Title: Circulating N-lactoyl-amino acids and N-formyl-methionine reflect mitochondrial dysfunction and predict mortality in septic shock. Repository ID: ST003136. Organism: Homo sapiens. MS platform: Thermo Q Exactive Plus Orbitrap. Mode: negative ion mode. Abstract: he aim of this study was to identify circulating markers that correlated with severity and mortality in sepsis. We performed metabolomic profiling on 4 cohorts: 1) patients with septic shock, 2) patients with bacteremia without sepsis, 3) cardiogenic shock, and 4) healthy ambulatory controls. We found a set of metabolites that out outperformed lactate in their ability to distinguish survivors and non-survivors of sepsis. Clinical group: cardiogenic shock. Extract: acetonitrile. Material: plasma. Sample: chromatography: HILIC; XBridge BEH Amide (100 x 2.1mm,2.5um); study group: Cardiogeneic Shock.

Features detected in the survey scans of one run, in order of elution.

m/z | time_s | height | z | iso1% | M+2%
113.036 | 137 | 1.3e5 | - | - | -
584.385 | 137 | 9.9e4 | - | - | -
568.363 | 137 | 9.4e4 | - | - | -
415.055 | 137 | 9.2e4 | - | - | -
323.008 | 137 | 8.3e4 | - | - | -
401.064 | 137 | 7.7e4 | - | - | -
199.993 | 137 | 7.5e4 | - | - | -
356.876 | 137 | 7.3e4 | - | - | -
261.008 | 137 | 7.1e4 | - | - | -
562.234 | 137 | 5.9e4 | - | - | -
680.155 | 137 | 5.5e4 | - | - | -
285.991 | 137 | 5.3e4 | - | - | -
444.053 | 137 | 5.2e4 | - | - | -
264.837 | 137 | 4.3e4 | - | - | -
288.976 | 137 | 4.1e4 | - | - | -
227.050 | 137 | 3.7e4 | - | - | -
236.971 | 137 | 3.5e4 | - | - | -
502.295 | 137 | 3.5e4 | - | - | -
163.935 | 137 | 3.4e4 | - | - | -
318.017 | 138 | 1.4e5 | 1 | 14 | -
411.057 | 138 | 1.4e5 | - | - | -
678.158 | 138 | 8.0e4 | - | - | -
399.067 | 138 | 7.4e4 | - | - | -
407.054 | 138 | 7.1e4 | - | - | -
349.048 | 138 | 6.3e4 | - | - | -
347.051 | 138 | 5.7e4 | - | - | -
283.993 | 138 | 5.1e4 | - | - | -
425.065 | 138 | 4.8e4 | - | - | -
344.017 | 138 | 4.7e4 | - | - | -
161.009 | 138 | 4.5e4 | - | - | -
139.051 | 138 | 4.5e4 | - | - | -
375.605 | 138 | 4.3e4 | - | - | -
325.130 | 138 | 4.2e4 | - | - | -
286.978 | 138 | 3.5e4 | - | - | -
319.005 | 139 | 6.9e5 | 1 | 12 | 100
267.124 | 139 | 6.5e5 | 1 | 16 | -
179.845 | 139 | 1.8e5 | - | - | -
279.035 | 139 | 1.6e5 | - | - | -
316.019 | 139 | 1.5e5 | - | - | -
252.972 | 139 | 1.4e5 | - | - | -
281.033 | 139 | 1.4e5 | - | - | -
254.970 | 139 | 1.4e5 | - | - | -
479.298 | 139 | 9.8e4 | - | - | -
405.056 | 139 | 6.4e4 | - | - | -
174.044 | 139 | 4.9e4 | - | - | -
266.835 | 139 | 4.0e4 | - | - | -
561.332 | 141 | 3.5e5 | 1 | 29 | -
124.040 | 141 | 1.8e5 | - | - | -
224.763 | 141 | 4.9e4 | - | - | -
243.766 | 141 | 4.3e4 | - | - | -
566.347 | 141 | 3.5e4 | - | - | -
199.109 | 142 | 1.9e5 | - | - | -
181.051 | 142 | 1.3e5 | - | - | -
106.044 | 142 | 7.1e4 | - | - | -
189.004 | 142 | 5.5e4 | - | - | -
105.038 | 142 | 5.2e4 | - | - | -
167.083 | 142 | 3.5e4 | - | - | -
556.326 | 143 | 3.5e5 | 1 | 25 | 6
552.332 | 143 | 2.9e5 | 1 | 30 | -
239.079 | 143 | 8.1e4 | - | - | -
259.130 | 143 | 5.2e4 | - | - | -
636.351 | 143 | 4.6e4 | - | - | -
596.359 | 143 | 3.4e4 | - | - | -
204.067 | 144 | 5.2e5 | 1 | 13 | -
500.279 | 144 | 4.2e5 | - | - | -
85.030 | 144 | 4.1e5 | - | - | -
127.040 | 144 | 2.6e5 | - | - | -
540.331 | 144 | 2.2e5 | 1 | 25 | -
233.067 | 144 | 1.9e5 | - | - | -
322.112 | 144 | 1.5e5 | - | - | -
530.302 | 144 | 6.8e4 | - | - | -
409.237 | 144 | 6.2e4 | - | - | -
535.316 | 144 | 5.6e4 | - | - | -
540.367 | 146 | 5.5e4 | - | - | -
191.108 | 146 | 4.3e4 | - | - | -
255.631 | 147 | 6.3e5 | 2 | 29 | -
478.295 | 147 | 3.4e5 | - | - | -
123.057 | 147 | 3.6e4 | - | - | -
163.897 | 148 | 1.4e5 | - | - | -
165.895 | 148 | 1.3e5 | - | - | -
239.060 | 148 | 3.5e4 | - | - | -
87.020 | 148 | 3.3e4 | - | - | -
528.233 | 149 | 2.0e5 | 1 | 29 | 97
526.315 | 149 | 1.7e5 | 1 | 28 | -
120.909 | 149 | 9.3e4 | - | - | -
136.878 | 149 | 9.1e4 | - | - | -
118.911 | 149 | 8.3e4 | - | - | -
138.876 | 149 | 7.0e4 | - | - | -
306.994 | 152 | 3.0e5 | 1 | 11 | 106
134.895 | 152 | 2.4e5 | - | - | -
93.010 | 152 | 1.6e5 | - | - | -
169.124 | 152 | 8.0e4 | - | - | -
252.885 | 152 | 6.7e4 | - | - | -
187.024 | 152 | 5.9e4 | - | - | -
80.922 | 152 | 4.3e4 | - | - | -
161.969 | 152 | 3.5e4 | - | - | -
90.019 | 153 | 5.5e5 | - | - | -
452.279 | 153 | 4.1e5 | 1 | 24 | -
80.920 | 153 | 2.7e5 | - | - | -
236.093 | 153 | 2.5e5 | 1 | 18 | -
80.941 | 153 | 2.2e5 | - | - | -
224.057 | 153 | 1.8e5 | - | - | -
173.046 | 153 | 1.5e5 | - | - | -
80.920 | 153 | 1.0e5 | - | - | -
319.192 | 153 | 9.9e4 | - | - | -
175.098 | 153 | 6.5e4 | - | - | -
164.002 | 153 | 5.3e4 | - | - | -
145.014 | 153 | 5.2e4 | - | - | -
153.056 | 153 | 5.2e4 | - | - | -
254.882 | 153 | 4.9e4 | - | - | -
166.039 | 153 | 4.7e4 | - | - | -
474.262 | 153 | 4.6e4 | - | - | -
182.989 | 153 | 4.5e4 | - | - | -
328.162 | 153 | 4.3e4 | - | - | -
153.019 | 153 | 4.0e4 | - | - | -
197.082 | 153 | 3.4e4 | - | - | -
111.045 | 153 | 3.3e4 | - | - | -
195.066 | 154 | 6.9e5 | 1 | 10 | -
145.051 | 154 | 2.2e5 | - | - | -
227.068 | 154 | 1.9e5 | - | - | -
176.984 | 154 | 1.9e5 | - | - | -
154.948 | 154 | 1.8e5 | - | - | -
111.020 | 154 | 1.6e5 | - | - | -
141.019 | 154 | 1.5e5 | - | - | -
263.044 | 154 | 9.8e4 | - | - | -
246.982 | 154 | 9.3e4 | - | - | -
254.961 | 154 | 9.1e4 | - | - | -
202.055 | 154 | 7.7e4 | - | - | -
170.082 | 154 | 7.6e4 | - | - | -
185.046 | 154 | 7.3e4 | - | - | -
100.986 | 154 | 7.2e4 | - | - | -
213.086 | 154 | 7.1e4 | - | - | -
175.985 | 154 | 6.9e4 | - | - | -
232.980 | 154 | 6.7e4 | - | - | -
96.978 | 154 | 6.6e4 | - | - | -
265.108 | 154 | 6.0e4 | - | - | -
284.268 | 154 | 5.7e4 | - | - | -
106.059 | 154 | 5.5e4 | - | - | -
220.945 | 154 | 5.3e4 | - | - | -
123.045 | 154 | 5.3e4 | - | - | -
223.020 | 154 | 4.9e4 | - | - | -
287.089 | 154 | 4.8e4 | - | - | -
211.061 | 154 | 4.8e4 | - | - | -
199.007 | 154 | 4.5e4 | - | - | -
295.112 | 154 | 4.3e4 | - | - | -
184.000 | 154 | 4.3e4 | - | - | -
156.002 | 154 | 4.2e4 | - | - | -
109.030 | 154 | 4.2e4 | - | - | -
186.077 | 154 | 4.1e4 | - | - | -
262.955 | 154 | 3.8e4 | - | - | -
265.041 | 154 | 3.6e4 | - | - | -
128.072 | 154 | 3.3e4 | - | - | -
113.025 | 156 | 7.7e5 | 1 | 6 | -
155.002 | 156 | 7.3e5 | - | - | -
119.017 | 156 | 5.6e5 | 1 | 6 | -
75.009 | 156 | 5.3e5 | - | - | -
99.007 | 156 | 2.5e5 | - | - | -
471.243 | 156 | 2.2e5 | 1 | 30 | -
196.995 | 156 | 1.9e5 | - | - | -
103.015 | 156 | 1.5e5 | - | - | -
181.010 | 156 | 1.3e5 | - | - | -
204.971 | 156 | 1.3e5 | - | - | -
173.958 | 156 | 1.2e5 | - | - | -
161.082 | 156 | 1.1e5 | - | - | -
95.981 | 156 | 1.0e5 | - | - | -
144.997 | 156 | 8.7e4 | - | - | -
97.030 | 156 | 8.6e4 | - | - | -
166.984 | 156 | 6.8e4 | - | - | -
159.066 | 156 | 6.4e4 | - | - | -
193.051 | 156 | 6.3e4 | - | - | -
389.092 | 156 | 6.2e4 | - | - | -
218.031 | 156 | 5.9e4 | - | - | -
196.062 | 156 | 5.1e4 | - | - | -
116.035 | 156 | 4.9e4 | - | - | -
232.925 | 156 | 4.7e4 | - | - | -
156.955 | 156 | 4.5e4 | - | - | -
319.140 | 156 | 4.4e4 | - | - | -
128.010 | 156 | 4.0e4 | - | - | -
245.103 | 156 | 3.8e4 | - | - | -
343.140 | 156 | 3.8e4 | - | - | -
114.056 | 156 | 3.7e4 | - | - | -
84.029 | 156 | 3.6e4 | - | - | -
136.991 | 156 | 3.4e4 | - | - | -
190.051 | 156 | 3.4e4 | - | - | -
103.004 | 157 | 4.5e5 | - | - | -
206.082 | 157 | 3.3e5 | 1 | 12 | -
209.046 | 157 | 3.2e5 | 1 | 11 | -
76.970 | 157 | 2.9e5 | - | - | -
202.109 | 157 | 2.6e5 | 1 | 15 | -
288.620 | 157 | 1.8e5 | 2 | 31 | -
157.087 | 157 | 1.7e5 | - | - | -
181.992 | 157 | 1.7e5 | - | - | -
157.051 | 157 | 1.1e5 | - | - | -
154.051 | 157 | 1.0e5 | - | - | -
88.004 | 157 | 9.2e4 | - | - | -
179.038 | 157 | 8.7e4 | - | - | -
174.955 | 157 | 8.1e4 | - | - | -
134.973 | 157 | 7.9e4 | - | - | -
208.062 | 157 | 7.8e4 | - | - | -
201.077 | 157 | 7.6e4 | - | - | -
